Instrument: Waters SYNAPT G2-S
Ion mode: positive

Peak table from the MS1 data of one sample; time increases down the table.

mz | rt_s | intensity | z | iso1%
805.3726 | 540 | 2.4e3 | - | -
820.3742 | 540 | 2.3e3 | - | -
740.3622 | 545 | 4.2e3 | - | -
743.3677 | 545 | 4.2e3 | - | -
716.3498 | 545 | 3.3e3 | - | -
779.2951 | 545 | 3.1e3 | - | -
733.3428 | 545 | 2.8e3 | - | -
828.4231 | 545 | 2.1e3 | - | -
725.3424 | 545 | 1.9e3 | - | -
779.0458 | 548 | 3.9e3 | - | -
744.3595 | 548 | 3.8e3 | - | -
810.4020 | 548 | 3.1e3 | - | -
722.3670 | 548 | 3.1e3 | - | -
675.3358 | 548 | 3.0e3 | - | -
682.3511 | 548 | 2.9e3 | - | -
795.8935 | 548 | 2.8e3 | - | -
723.3570 | 548 | 2.3e3 | - | -
761.3347 | 548 | 2.1e3 | - | -
804.4078 | 554 | 3.7e3 | - | -
752.3754 | 554 | 3.6e3 | - | -
690.3274 | 554 | 2.5e3 | - | -
742.3667 | 554 | 2.2e3 | - | -
754.0233 | 554 | 1.8e3 | - | -
763.3547 | 557 | 6.4e3 | - | -
778.3820 | 557 | 4.5e3 | - | -
733.3802 | 557 | 2.5e3 | - | -
793.3699 | 557 | 2.3e3 | - | -
665.3202 | 562 | 5.3e3 | - | -
808.4253 | 562 | 4.8e3 | - | -
815.4211 | 562 | 4.7e3 | - | -
698.3453 | 562 | 3.6e3 | - | -
649.3299 | 562 | 3.2e3 | - | -
786.3762 | 562 | 2.3e3 | - | -
791.3954 | 566 | 3.0e3 | - | -
795.3960 | 570 | 4.6e3 | - | -
719.3689 | 575 | 6.4e3 | - | -
836.4167 | 575 | 5.4e3 | - | -
774.3769 | 575 | 4.0e3 | - | -
737.3594 | 584 | 7.8e3 | - | -
814.3901 | 584 | 7.1e3 | - | -
792.3771 | 584 | 7.0e3 | - | -
785.3962 | 588 | 7.4e3 | - | -
759.3673 | 588 | 6.2e3 | - | -
734.3565 | 593 | 8.3e3 | - | -
793.4362 | 593 | 8.2e3 | - | -
755.3730 | 593 | 7.5e3 | - | -
821.3924 | 593 | 7.5e3 | - | -
826.4100 | 593 | 6.0e3 | - | -
790.3824 | 593 | 5.8e3 | - | -
802.8069 | 597 | 8.1e3 | - | -
763.8625 | 597 | 6.9e3 | - | -
809.4178 | 597 | 6.5e3 | - | -
841.4042 | 601 | 7.8e3 | - | -
841.6527 | 601 | 7.7e3 | - | -
829.4112 | 601 | 6.8e3 | - | -
828.4074 | 606 | 7.5e3 | - | -
818.0579 | 606 | 7.4e3 | - | -
825.9242 | 606 | 5.5e3 | - | -
827.4822 | 619 | 6.9e3 | - | -
841.9441 | 619 | 6.8e3 | - | -
827.4022 | 619 | 6.2e3 | - | -
849.4221 | 619 | 5.0e3 | - | -
834.0060 | 619 | 5.0e3 | - | -
763.3800 | 624 | 7.9e3 | - | -
836.4952 | 624 | 5.3e3 | - | -
830.1423 | 636 | 3.0e3 | - | -
817.9837 | 640 | 2.8e3 | - | -
829.1818 | 645 | 4.7e3 | - | -
830.8643 | 645 | 4.6e3 | - | -
849.4401 | 645 | 4.5e3 | - | -
781.2973 | 645 | 4.3e3 | - | -
393.2223 | 645 | 4.3e3 | - | -
830.2816 | 645 | 4.1e3 | - | -
830.7164 | 645 | 4.0e3 | - | -
845.0565 | 645 | 3.6e3 | - | -
827.8196 | 645 | 3.4e3 | - | -
781.5197 | 645 | 3.1e3 | - | -
308.0910 | 645 | 3.1e3 | - | -
833.0777 | 649 | 3.5e3 | - | -
849.8715 | 649 | 3.1e3 | - | -
845.4173 | 649 | 2.7e3 | - | -
204.0862 | 661 | 3.7e3 | - | -
848.1999 | 661 | 3.2e3 | - | -
848.9382 | 661 | 3.0e3 | - | -
831.1661 | 661 | 2.7e3 | - | -
763.4069 | 667 | 5.1e3 | - | -
814.4648 | 667 | 3.4e3 | - | -
814.0466 | 667 | 2.9e3 | - | -
838.5058 | 667 | 2.9e3 | - | -
375.2122 | 670 | 5.6e3 | - | -
848.2541 | 670 | 4.5e3 | 2 | 73
827.0996 | 670 | 4.3e3 | - | -
849.4983 | 670 | 3.2e3 | - | -
763.6549 | 670 | 2.7e3 | - | -
846.9213 | 670 | 2.6e3 | - | -
145.1012 | 675 | 8.0e3 | - | -
255.2096 | 675 | 6.4e3 | - | -
147.1165 | 675 | 6.4e3 | - | -
245.1525 | 675 | 5.5e3 | - | -
624.3226 | 675 | 5.2e3 | - | -
